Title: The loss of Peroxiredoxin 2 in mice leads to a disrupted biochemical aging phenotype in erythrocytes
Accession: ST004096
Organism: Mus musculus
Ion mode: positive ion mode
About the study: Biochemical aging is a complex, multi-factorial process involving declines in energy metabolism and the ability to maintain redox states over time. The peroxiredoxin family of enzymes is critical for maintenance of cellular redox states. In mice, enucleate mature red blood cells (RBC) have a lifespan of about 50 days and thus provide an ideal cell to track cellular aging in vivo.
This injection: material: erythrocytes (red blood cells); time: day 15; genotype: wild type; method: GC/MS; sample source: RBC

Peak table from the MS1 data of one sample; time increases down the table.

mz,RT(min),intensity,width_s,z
76.7,9.74,7.9e4,2,-
211.1,9.75,1.6e5,1,1
315.2,9.75,1.5e5,1,-
101.0,9.75,1.2e5,2,-
314.3,9.75,9.2e4,1,-
370.2,9.75,8.3e4,1,-
221.2,9.75,7.5e4,2,-
130.7,9.75,6.5e4,2,-
103.2,9.75,1.1e5,2,-
387.4,9.75,9.9e4,1,-
241.2,9.75,8.3e4,1,-
356.2,9.75,7.0e4,2,-
256.3,9.75,6.6e4,2,-
55.9,9.76,6.5e4,2,-
191.2,9.76,9.6e4,3,-
74.7,9.77,9.1e4,2,-
209.1,9.81,9.8e4,7,-
208.1,9.81,1.5e5,7,-
281.2,9.81,1.1e5,1,-
221.1,9.81,1.1e5,2,-
190.9,9.81,6.5e4,2,-
206.4,9.82,1.4e5,2,-
269.0,9.83,1.4e5,2,-
267.1,9.83,8.4e4,2,-
251.4,9.83,7.3e4,2,-
96.0,9.83,6.5e4,2,-
331.1,9.83,2.6e5,1,1
346.2,9.83,1.6e5,1,-
119.1,9.83,9.4e4,1,-
195.3,9.83,7.0e4,2,-
91.2,9.83,7.0e4,2,-
194.9,9.84,8.3e4,2,-
268.3,9.84,8.1e4,2,-
269.4,9.84,7.0e4,2,-
245.2,9.84,2.1e5,1,-
149.1,9.84,1.7e5,2,-
133.2,9.84,1.3e5,2,-
154.1,9.84,1.3e5,2,-
203.2,9.84,1.0e5,1,-
115.0,9.84,9.0e4,2,-
165.4,9.84,7.1e4,1,-
139.2,9.84,6.8e4,1,-
75.0,9.85,2.9e5,2,-
74.1,9.85,2.4e5,2,-
128.2,9.85,1.8e5,1,-
148.1,9.85,1.5e5,2,-
126.2,9.85,1.1e5,1,-
59.0,9.85,1.0e5,1,-
347.2,9.85,9.0e4,1,-
100.0,9.85,8.9e4,2,-
246.2,9.85,8.3e4,1,-
145.1,9.85,8.1e4,2,-
76.2,9.85,7.6e4,3,-
114.1,9.85,7.0e4,1,-
142.1,9.85,6.6e4,1,-
146.2,9.85,1.0e5,2,-
72.0,9.85,1.0e5,2,-
131.2,9.85,1.0e5,2,-
202.8,9.85,7.8e4,2,-
299.2,9.86,7.6e4,2,-
217.1,9.86,7.4e4,2,-
143.1,9.86,7.2e4,2,-
72.8,9.88,2.4e5,2,-
75.3,9.88,6.5e4,2,-
69.0,9.89,6.7e4,5,-
299.1,9.90,9.7e4,1,1
96.0,9.90,8.5e4,2,-
221.0,9.91,7.7e4,3,-
341.1,9.91,9.1e4,2,-
281.1,9.92,1.5e5,1,1
206.1,9.92,7.0e4,2,-
355.1,9.92,8.2e4,2,-
148.1,9.93,1.1e5,1,-
72.1,9.93,8.3e4,3,-
146.2,9.96,8.1e4,3,-
209.2,9.98,1.4e5,2,-
237.1,9.98,7.0e4,1,-
312.1,9.98,1.1e5,1,1
206.0,10.02,6.4e4,1,-
460.1,10.03,6.4e4,1,-
358.2,10.03,2.6e5,1,1
389.1,10.03,1.1e5,1,1
459.0,10.03,1.1e5,1,-
297.2,10.03,8.6e4,1,-
155.0,10.03,6.7e4,2,-
202.1,10.03,6.5e4,1,-
103.1,10.03,3.2e5,2,-
145.8,10.03,3.1e5,1,-
127.0,10.03,2.8e5,1,-
203.0,10.03,2.8e5,1,1
315.0,10.03,2.7e5,1,1
191.2,10.03,2.4e5,1,1
99.1,10.03,2.4e5,1,-
91.1,10.03,2.3e5,1,-
117.1,10.03,2.2e5,1,-
298.6,10.03,2.2e5,2,-
328.2,10.03,2.0e5,1,1
116.2,10.03,1.9e5,1,-
102.2,10.03,1.8e5,2,-
212.1,10.03,1.8e5,1,-
160.2,10.03,1.7e5,2,-
89.1,10.03,1.6e5,1,-
213.1,10.03,1.6e5,2,-
115.2,10.03,1.6e5,2,-
77.0,10.03,1.6e5,2,-
145.0,10.03,1.6e5,1,-
196.2,10.03,1.6e5,1,1
90.1,10.03,1.5e5,1,-
297.9,10.03,1.5e5,2,-
174.2,10.03,1.4e5,1,-
143.2,10.03,1.4e5,1,-
222.0,10.03,1.2e5,1,-
222.9,10.03,1.0e5,1,-
193.2,10.03,9.8e4,2,-
341.2,10.03,8.4e4,1,-
189.2,10.03,8.3e4,1,-
69.1,10.03,8.2e4,1,-
169.0,10.03,7.4e4,1,-
88.3,10.03,7.3e4,1,-
190.2,10.03,7.0e4,2,-
60.0,10.03,6.8e4,1,-
239.2,10.03,6.7e4,1,-
93.2,10.03,6.5e4,2,-
224.3,10.04,2.8e5,1,-
58.1,10.04,2.4e5,1,-
223.3,10.04,2.2e5,1,-
210.1,10.04,2.1e5,2,-
86.1,10.04,1.8e5,2,-
356.8,10.04,1.7e5,1,-
163.1,10.04,1.6e5,1,-
55.1,10.04,1.4e5,1,-
57.1,10.04,1.4e5,1,-
70.0,10.04,1.3e5,1,-
134.1,10.04,1.3e5,1,-
238.2,10.04,1.2e5,1,-
118.9,10.04,1.2e5,2,-
61.0,10.04,1.2e5,2,-
105.0,10.04,9.9e4,1,-
330.2,10.04,9.7e4,1,-
118.0,10.04,8.7e4,1,-
175.1,10.04,8.5e4,1,-
56.1,10.04,8.2e4,1,-
65.1,10.04,7.7e4,1,-
327.2,10.04,7.7e4,2,-
63.0,10.04,7.6e4,1,-
237.4,10.04,7.2e4,1,-
163.9,10.04,7.1e4,1,-
240.2,10.04,7.1e4,1,-
128.1,10.04,6.8e4,1,-
103.1,10.04,2.2e5,2,-
215.0,10.04,1.7e5,2,-
203.4,10.04,1.1e5,2,-
176.2,10.04,1.0e5,1,-
595.3,10.04,7.9e4,1,1
129.1,10.04,7.6e4,2,-
209.1,10.05,1.1e5,3,-
265.3,10.07,1.2e5,1,-
146.6,10.09,1.5e5,2,-
193.1,10.10,7.2e4,1,-
77.2,10.11,8.7e4,2,-
206.3,10.11,7.9e4,3,-
257.2,10.11,2.3e5,1,-
241.1,10.11,1.0e5,1,-
361.2,10.11,9.2e4,2,-
133.0,10.11,7.6e4,1,-
229.3,10.11,7.5e4,1,-
271.3,10.11,6.6e4,1,-
258.2,10.12,8.0e4,2,-
59.0,10.12,6.6e4,2,-
141.4,10.12,1.4e5,2,-
143.1,10.12,1.1e5,1,-
174.2,10.13,3.0e5,1,1
214.2,10.13,1.0e5,1,-
173.2,10.13,7.5e4,1,-
216.2,10.13,7.3e4,1,-
141.8,10.13,7.2e4,2,-
100.1,10.13,6.5e4,2,-
130.1,10.13,7.3e4,1,-
191.3,10.15,7.8e4,2,-
157.0,10.16,1.7e5,1,1
256.3,10.17,1.1e5,1,-
72.1,10.17,9.4e4,1,-
74.2,10.17,7.4e4,3,-
157.4,10.17,6.6e4,2,-
96.3,10.18,7.7e4,2,-
69.1,10.20,8.3e4,3,-
72.5,10.23,1.7e5,1,-
205.3,10.23,6.6e4,2,-
206.5,10.27,1.2e5,4,-
193.2,10.28,7.4e4,2,-
133.1,10.29,9.1e4,1,-
280.8,10.32,7.8e4,5,-
285.4,10.33,1.5e5,1,1
74.1,10.33,9.2e4,1,-
148.1,10.33,7.1e4,5,-
55.1,10.33,6.3e4,1,-
75.1,10.34,2.4e5,2,-
117.0,10.34,1.1e5,2,-
129.0,10.34,9.2e4,1,-
132.1,10.34,8.0e4,1,-
